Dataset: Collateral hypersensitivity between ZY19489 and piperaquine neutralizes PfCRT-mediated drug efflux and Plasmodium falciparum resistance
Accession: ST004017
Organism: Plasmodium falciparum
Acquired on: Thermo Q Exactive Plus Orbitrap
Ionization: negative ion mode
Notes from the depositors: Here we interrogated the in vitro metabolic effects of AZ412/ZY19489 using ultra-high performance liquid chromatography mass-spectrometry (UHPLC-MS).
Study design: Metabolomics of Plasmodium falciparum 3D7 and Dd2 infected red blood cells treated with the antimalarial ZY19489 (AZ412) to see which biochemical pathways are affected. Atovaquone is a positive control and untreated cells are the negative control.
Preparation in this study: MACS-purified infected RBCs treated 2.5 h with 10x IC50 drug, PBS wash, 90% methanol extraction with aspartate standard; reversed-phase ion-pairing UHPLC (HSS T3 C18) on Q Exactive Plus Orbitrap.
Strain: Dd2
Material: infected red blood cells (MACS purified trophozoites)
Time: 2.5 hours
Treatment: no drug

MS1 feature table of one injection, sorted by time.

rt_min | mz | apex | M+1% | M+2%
13.74 | 174.957 | 6.7e5 | - | -
13.74 | 242.213 | 9.6e4 | 14 | -
13.74 | 153.056 | 7.9e4 | - | -
13.75 | 305.571 | 8.3e4 | - | -
13.78 | 364.083 | 1.2e5 | - | -
13.79 | 161.046 | 4.1e5 | 6 | -
13.79 | 376.137 | 2.8e5 | 16 | -
13.79 | 373.173 | 1.7e5 | 16 | -
13.79 | 242.982 | 7.7e4 | - | -
13.80 | 261.020 | 4.8e5 | 6 | -
13.80 | 260.024 | 3.4e5 | - | -
13.80 | 166.996 | 3.0e5 | - | -
13.80 | 313.018 | 2.1e5 | 10 | -
13.80 | 211.023 | 1.4e5 | - | -
13.80 | 293.047 | 1.4e5 | - | -
13.80 | 259.025 | 1.3e5 | - | -
13.80 | 292.050 | 1.1e5 | - | -
13.80 | 258.028 | 1.1e5 | - | -
13.80 | 259.028 | 8.4e4 | - | -
13.80 | 197.082 | 8.2e4 | - | -
13.80 | 189.021 | 7.1e4 | - | -
13.81 | 218.067 | 1.0e5 | - | -
13.82 | 190.055 | 7.9e4 | - | -
13.85 | 443.125 | 2.1e5 | 17 | -
13.85 | 217.089 | 7.2e4 | - | -
13.87 | 161.082 | 6.2e5 | 8 | -
13.87 | 130.051 | 2.9e5 | - | -
13.87 | 202.988 | 1.3e5 | - | -
13.92 | 473.135 | 8.1e4 | 21 | -
13.93 | 232.155 | 3.8e5 | - | -
13.93 | 218.031 | 1.4e5 | - | -
13.93 | 158.082 | 1.4e5 | - | -
13.93 | 219.028 | 1.1e5 | - | -
13.93 | 179.015 | 7.9e4 | - | -
13.93 | 219.124 | 7.5e4 | - | -
13.93 | 263.035 | 7.1e4 | - | -
13.93 | 217.035 | 6.8e4 | - | -
13.94 | 221.023 | 1.4e5 | 16 | -
13.95 | 151.023 | 9.4e4 | - | -
13.95 | 219.030 | 7.8e4 | - | -
13.96 | 197.023 | 1.8e5 | - | -
13.96 | 151.020 | 1.8e5 | - | -
13.96 | 220.027 | 1.7e5 | - | -
13.96 | 194.030 | 1.5e5 | - | -
13.96 | 195.027 | 1.4e5 | - | -
13.96 | 150.024 | 1.4e5 | - | -
13.96 | 262.038 | 1.2e5 | - | -
13.96 | 238.038 | 1.0e5 | - | -
13.96 | 239.034 | 8.7e4 | - | -
13.96 | 133.009 | 7.5e4 | - | -
13.96 | 261.042 | 7.1e4 | - | -
13.97 | 587.030 | 2.7e5 | 15 | -
13.99 | 402.011 | 3.8e5 | 9 | -
14.00 | 443.125 | 1.9e5 | - | -
14.00 | 196.026 | 1.6e5 | - | -
14.00 | 160.936 | 1.3e5 | - | -
14.01 | 131.014 | 7.8e4 | - | -
14.02 | 628.057 | 1.7e5 | 22 | -
14.04 | 382.101 | 3.7e5 | 17 | -
14.04 | 265.083 | 2.1e5 | 15 | -
14.05 | 153.016 | 3.8e5 | - | -
14.06 | 152.019 | 3.1e5 | - | -
14.06 | 297.134 | 2.7e5 | 18 | -
14.06 | 782.040 | 1.7e5 | 21 | -
14.06 | 357.156 | 1.6e5 | 19 | -
14.06 | 273.002 | 1.1e5 | - | -
14.06 | 741.013 | 9.2e4 | - | -
14.07 | 147.030 | 4.8e5 | 7 | -
14.07 | 186.077 | 9.1e4 | - | -
14.07 | 386.017 | 8.1e4 | - | -
14.07 | 450.982 | 7.5e4 | - | -
14.07 | 558.065 | 6.9e4 | - | -
14.08 | 372.903 | 5.1e5 | - | -
14.08 | 177.040 | 2.1e5 | - | -
14.08 | 130.944 | 1.9e5 | - | -
14.08 | 273.073 | 1.3e5 | - | -
14.08 | 259.057 | 1.0e5 | - | -
14.08 | 246.956 | 8.4e4 | - | -
14.08 | 282.098 | 7.0e4 | - | -
14.09 | 174.960 | 4.1e5 | - | -
14.09 | 270.171 | 2.7e5 | 13 | -
14.09 | 189.040 | 1.4e5 | - | -
14.09 | 117.019 | 9.9e4 | - | -
14.09 | 159.030 | 7.4e4 | - | -
14.10 | 274.882 | 2.7e5 | 13 | -
14.10 | 290.968 | 2.5e5 | - | -
14.10 | 417.163 | 2.5e5 | 18 | -
14.10 | 115.004 | 1.9e5 | - | -
14.10 | 210.041 | 1.8e5 | - | -
14.10 | 191.056 | 1.7e5 | - | -
14.10 | 202.949 | 1.4e5 | - | -
14.10 | 224.024 | 9.3e4 | - | -
14.11 | 548.867 | 4.2e5 | - | -
14.11 | 254.103 | 2.5e5 | 12 | -
14.11 | 174.980 | 2.1e5 | - | -
14.11 | 305.069 | 1.5e5 | - | -
14.11 | 209.013 | 1.4e5 | - | -
14.11 | 174.970 | 1.4e5 | - | -
14.11 | 168.981 | 1.3e5 | - | -
14.11 | 593.127 | 1.3e5 | - | -
14.11 | 713.840 | 1.2e5 | - | -
14.11 | 388.868 | 1.1e5 | - | -
14.11 | 350.875 | 1.0e5 | - | -
14.11 | 174.987 | 1.0e5 | - | -
14.11 | 285.019 | 8.9e4 | - | -
14.11 | 564.832 | 8.7e4 | - | -
14.12 | 174.952 | 5.5e5 | - | -
14.12 | 209.986 | 4.2e5 | - | -
14.12 | 790.832 | 4.1e5 | 12 | -
14.12 | 690.918 | 3.6e5 | 10 | -
14.12 | 614.867 | 2.8e5 | - | -
14.12 | 174.950 | 1.9e5 | 28 | -
14.12 | 739.394 | 1.3e5 | - | -
14.12 | 174.966 | 1.1e5 | - | -
14.12 | 740.796 | 6.9e4 | - | -
14.13 | 214.969 | 4.3e5 | - | -
14.13 | 357.910 | 3.9e5 | - | -
14.13 | 710.835 | 1.9e5 | - | -
14.13 | 724.832 | 1.8e5 | - | -
14.13 | 915.358 | 1.4e5 | - | -
14.13 | 466.932 | 1.2e5 | - | -
14.13 | 213.972 | 1.1e5 | - | -
14.13 | 966.795 | 1.0e5 | - | -
14.13 | 795.846 | 7.6e4 | - | -
14.13 | 784.866 | 7.5e4 | - | -
14.14 | 199.957 | 3.5e5 | - | -
14.14 | 626.846 | 2.1e5 | - | -
14.14 | 339.992 | 1.4e5 | - | -
14.14 | 544.963 | 1.1e5 | - | -
14.14 | 951.903 | 1.0e5 | - | -
14.14 | 801.823 | 1.0e5 | - | -
14.14 | 174.627 | 9.7e4 | - | -
14.14 | 546.943 | 8.7e4 | - | -
14.14 | 565.319 | 7.4e4 | - | -
14.15 | 726.808 | 6.0e5 | 7 | -
14.15 | 534.870 | 5.8e5 | - | -
14.15 | 127.576 | 3.6e5 | - | -
14.15 | 712.879 | 3.3e5 | - | -
14.15 | 378.965 | 2.3e5 | - | -
14.15 | 368.936 | 2.1e5 | - | -
14.15 | 450.882 | 1.8e5 | - | -
14.15 | 902.772 | 1.3e5 | - | -
14.15 | 533.874 | 1.3e5 | - | -
14.15 | 224.998 | 9.8e4 | - | -
14.15 | 866.882 | 8.6e4 | - | -
14.15 | 802.810 | 8.3e4 | - | -
14.15 | 152.986 | 8.1e4 | - | -
14.15 | 462.861 | 7.9e4 | - | -
14.15 | 542.857 | 7.4e4 | - | -
14.15 | 384.903 | 7.3e4 | - | -
14.15 | 477.338 | 6.9e4 | - | -
14.16 | 579.796 | 3.1e5 | - | -
14.16 | 211.981 | 2.3e5 | - | -
14.16 | 538.864 | 2.2e5 | - | -
14.16 | 827.376 | 1.9e5 | - | -
14.16 | 755.761 | 1.6e5 | - | -
14.16 | 368.999 | 1.5e5 | - | -
14.16 | 282.953 | 1.4e5 | - | -
14.16 | 714.828 | 1.3e5 | - | -
14.16 | 308.979 | 1.1e5 | - | -
14.16 | 284.911 | 9.3e4 | - | -
14.16 | 484.942 | 9.2e4 | - | -
14.16 | 465.359 | 7.8e4 | - | -
14.16 | 625.858 | 7.6e4 | - | -
14.17 | 553.341 | 1.3e5 | - | -
14.18 | 174.961 | 6.0e5 | - | -
14.18 | 350.930 | 2.2e5 | - | -
14.18 | 174.932 | 2.0e5 | - | -
14.18 | 174.969 | 1.1e5 | - | -
14.18 | 174.924 | 8.8e4 | - | -
14.18 | 189.077 | 5.3e5 | 7 | -
14.18 | 264.952 | 1.9e5 | - | -
14.18 | 174.967 | 1.0e5 | - | -
14.18 | 166.015 | 9.8e4 | - | -
14.20 | 174.938 | 1.9e5 | - | -
14.20 | 288.910 | 7.0e4 | - | -
14.21 | 174.974 | 2.9e5 | - | -
14.21 | 198.077 | 1.5e5 | - | -
14.21 | 839.051 | 1.4e5 | 23 | -
14.21 | 588.075 | 1.1e5 | - | -
14.22 | 918.033 | 3.0e5 | 25 | 8
14.22 | 663.087 | 2.8e5 | 24 | -
14.22 | 202.036 | 8.8e4 | - | -
14.22 | 161.009 | 7.6e4 | - | -
14.23 | 159.066 | 3.0e5 | - | -
14.23 | 136.077 | 2.2e5 | - | -
14.23 | 187.061 | 1.3e5 | - | -
14.23 | 132.995 | 9.7e4 | - | -
14.26 | 270.135 | 7.0e4 | - | -
14.27 | 166.975 | 1.6e5 | - | -
14.27 | 174.972 | 1.5e5 | - | -
14.27 | 454.231 | 7.7e4 | - | -
14.28 | 174.933 | 1.2e5 | - | -
14.29 | 496.943 | 3.3e5 | 10 | -
14.29 | 578.960 | 2.4e5 | 12 | -
14.29 | 139.040 | 2.0e5 | - | -
14.29 | 617.982 | 1.4e5 | - | -
14.29 | 284.223 | 1.1e5 | - | -
14.29 | 174.982 | 8.3e4 | - | -
14.29 | 250.973 | 8.1e4 | - | -
